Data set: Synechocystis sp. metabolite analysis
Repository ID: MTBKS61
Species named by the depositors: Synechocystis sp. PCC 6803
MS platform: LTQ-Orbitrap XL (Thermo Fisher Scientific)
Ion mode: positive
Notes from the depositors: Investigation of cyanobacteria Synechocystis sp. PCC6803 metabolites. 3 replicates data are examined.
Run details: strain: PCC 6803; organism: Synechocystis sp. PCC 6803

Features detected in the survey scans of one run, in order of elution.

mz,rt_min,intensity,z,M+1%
1249.2934,23.91,5.4e4,-,-
409.1386,23.91,5.3e4,-,-
355.0739,23.91,5.2e4,-,-
307.0208,23.91,5.1e4,-,-
261.1308,23.91,4.4e4,-,-
1422.5667,23.91,3.6e4,-,-
948.7134,23.91,3.2e4,-,-
1138.4720,23.91,3.2e4,-,-
1251.2913,23.91,3.0e4,-,-
176.1160,23.94,7.5e4,-,-
175.1156,23.94,6.2e4,-,-
333.0450,23.94,5.5e4,-,-
890.9388,23.94,5.0e4,-,-
613.1256,23.94,4.1e4,-,-
680.1091,23.94,3.7e4,-,-
307.0108,23.94,3.7e4,-,-
307.1604,23.94,3.0e4,-,-
175.1235,23.97,4.5e4,-,-
298.5700,23.97,4.3e4,-,-
809.2530,23.97,4.0e4,-,-
191.1026,24.00,3.9e4,-,-
403.0300,24.00,3.0e4,-,-
1276.2689,24.03,8.8e4,1,56
175.1224,24.03,6.8e4,-,-
175.1145,24.03,6.2e4,-,-
665.5972,24.03,5.6e4,-,-
810.3683,24.03,4.7e4,2,74
266.1057,24.03,4.2e4,-,-
534.9358,24.03,4.1e4,-,-
275.5673,24.03,3.8e4,-,-
249.0634,24.06,1.6e5,-,-
260.0529,24.06,1.1e5,-,-
638.6377,24.06,7.0e4,-,-
359.0174,24.06,5.6e4,-,-
1298.2513,24.06,4.2e4,-,-
261.0370,24.06,3.0e4,-,-
216.1706,24.09,3.5e4,-,-
838.2281,24.09,3.1e4,-,-
846.9363,24.09,3.0e4,-,-
298.0869,24.12,6.2e4,-,-
633.1252,24.12,3.7e4,-,-
238.5758,24.12,3.4e4,-,-
602.1869,24.17,6.8e4,-,-
542.0683,24.17,6.7e4,-,-
351.5351,24.17,4.7e4,-,-
433.1291,24.17,3.9e4,-,-
382.0201,24.17,3.6e4,-,-
359.5213,24.21,2.1e5,2,28
247.5811,24.21,1.2e5,2,26
708.0803,24.21,1.2e5,-,-
1141.9695,24.21,6.6e4,2,120
810.8873,24.21,4.7e4,2,59
718.0355,24.21,3.9e4,-,-
494.1549,24.21,3.9e4,-,-
161.0749,24.21,3.7e4,-,-
395.1229,24.25,1.9e5,1,13
262.1397,24.25,1.5e5,1,9
342.1270,24.25,1.3e5,-,-
605.1550,24.25,8.9e4,-,-
570.3249,24.25,6.1e4,-,-
335.5937,24.25,5.8e4,-,-
364.1088,24.25,5.6e4,-,-
235.1763,24.25,5.5e4,-,-
160.5786,24.25,5.0e4,-,-
199.0630,24.25,3.7e4,-,-
307.5932,24.25,3.2e4,-,-
776.0677,24.25,3.1e4,-,-
169.5544,24.30,4.9e4,-,-
187.5358,24.30,3.7e4,-,-
810.2234,24.34,7.1e4,1,31
191.0766,24.34,6.6e4,-,-
759.2648,24.34,4.3e4,-,-
754.1945,24.34,3.7e4,-,-
617.1783,24.39,3.7e4,-,-
832.2038,24.39,3.2e4,-,-
378.0463,24.39,3.0e4,-,-
307.0946,24.43,6.0e4,-,-
1115.5545,24.43,3.1e4,-,-
624.4042,24.43,3.0e4,2,50
415.4482,24.48,1.6e5,-,-
1141.6580,24.48,1.1e5,1,33
307.0915,24.48,9.1e4,-,-
1081.2199,24.48,6.7e4,-,-
874.4441,24.48,6.4e4,-,-
257.1623,24.48,6.1e4,-,-
810.9541,24.48,4.5e4,-,-
203.0532,24.48,4.1e4,-,-
609.2561,24.48,3.2e4,-,-
307.0769,24.52,7.3e4,-,-
194.1175,24.52,4.0e4,-,-
177.0611,24.52,3.9e4,-,-
267.1318,24.57,1.1e5,2,21
1110.6659,24.57,4.2e4,1,38
1123.7197,24.57,3.5e4,1,69
786.1645,24.61,4.5e4,-,-
609.1279,24.61,3.4e4,-,-
231.6133,24.71,7.0e4,-,-
1105.4523,24.75,9.9e4,1,51
235.1847,24.85,8.3e4,-,-
810.3867,24.85,4.4e4,-,-
609.2636,24.85,3.0e4,-,-
226.9515,24.90,1.1e5,-,-
833.3995,24.90,5.7e4,-,-
832.8979,24.95,1.4e5,-,-
628.2559,24.95,2.9e4,-,-
235.1878,25.01,4.4e4,-,-
235.1707,25.01,3.3e4,-,-
810.4678,25.01,3.3e4,-,-
411.7043,25.01,3.2e4,-,-
350.5991,25.06,3.6e4,-,-
811.2720,25.06,3.5e4,-,-
1362.2636,25.11,4.3e4,-,-
811.3914,25.11,3.4e4,-,-
541.9487,25.11,3.2e4,-,-
829.3898,25.11,3.1e4,1,47
304.8942,25.22,3.4e4,-,-
216.6137,25.27,5.6e4,-,-
242.5619,25.27,3.8e4,-,-
392.2874,25.27,3.6e4,-,-
173.0784,25.32,1.3e5,-,-
852.2673,25.32,8.2e4,1,25
831.3354,25.32,3.3e4,1,40
1126.0443,25.32,2.9e4,-,-
215.1253,25.37,3.3e4,-,-
851.2639,25.48,1.9e5,-,-
846.3087,25.48,7.4e4,1,33
442.1040,25.54,7.8e4,2,39
534.9361,25.54,3.9e4,-,-
566.1939,25.59,1.3e5,1,27
376.1460,25.59,6.1e4,-,-
1059.9571,25.59,4.6e4,2,95
346.0408,25.59,3.8e4,-,-
592.2082,25.59,3.4e4,-,-
405.0093,25.64,1.5e5,-,-
277.5088,25.64,1.3e5,-,-
810.4439,25.64,7.0e4,1,44
810.3766,25.64,5.8e4,2,94
544.0551,25.64,5.3e4,-,-
413.1641,25.64,4.5e4,-,-
581.0156,25.64,3.2e4,-,-
609.2564,25.64,3.1e4,1,49
376.0478,25.64,3.1e4,-,-
304.8939,25.64,3.0e4,-,-
810.4521,25.70,5.4e4,2,76
218.1863,25.75,6.2e4,-,-
559.0335,25.75,6.2e4,-,-
1123.6317,25.75,3.0e4,-,-
566.0370,25.75,2.9e4,-,-
231.1213,25.80,1.0e5,2,20
181.0951,25.80,7.1e4,2,15
378.0429,25.80,5.1e4,-,-
589.9632,25.86,6.4e4,-,-
200.1757,25.86,4.8e4,-,-
1119.0970,25.86,3.2e4,-,-
345.0779,25.91,5.0e4,-,-
611.0260,25.91,4.4e4,-,-
378.0452,25.91,4.3e4,-,-
554.0782,25.91,3.1e4,-,-
186.1600,25.91,3.0e4,-,-
1114.5518,26.02,3.8e4,2,146
619.9737,26.08,1.3e5,1,17
173.0427,26.08,1.2e5,2,12
589.0442,26.08,9.0e4,-,-
582.1889,26.08,4.2e4,1,27
1621.8273,26.08,3.1e4,-,-
365.3022,26.13,6.1e4,1,21
235.1741,26.13,5.5e4,-,-
584.0888,26.13,4.2e4,-,-
266.2325,26.13,3.8e4,-,-
377.9198,26.18,2.9e4,-,-
1231.8182,26.29,5.9e4,1,77
866.3906,26.29,3.4e4,-,-
308.0858,26.35,5.2e4,-,-
1123.0947,26.45,3.4e4,-,-
152.5844,26.51,3.7e4,-,-
1122.8458,26.51,3.5e4,1,38
235.1688,26.51,3.2e4,-,-
810.9467,26.56,6.1e4,-,-
553.2611,26.61,1.6e5,-,-
235.1756,26.61,9.1e4,-,-
810.3825,26.61,7.4e4,2,83
609.2621,26.61,3.7e4,-,-
376.0270,26.61,3.1e4,-,-
609.3072,26.61,3.0e4,1,33
551.3514,26.67,8.3e4,-,-
846.4349,26.67,4.6e4,-,-
818.4120,26.67,4.2e4,-,-
1081.5540,26.67,3.3e4,-,-
204.1706,26.83,7.0e4,-,-
405.1726,26.88,8.6e4,1,18
1120.7293,26.88,5.9e4,-,-
253.0620,26.94,3.3e4,-,-
415.1975,27.10,1.5e5,-,-
1008.3616,27.10,7.3e4,1,40
235.1865,27.10,6.8e4,-,-
810.3722,27.10,4.4e4,2,76
1013.3170,27.15,1.2e5,1,42
235.1751,27.15,6.1e4,-,-
193.0769,27.15,3.6e4,-,-
991.3352,27.20,1.9e5,1,39
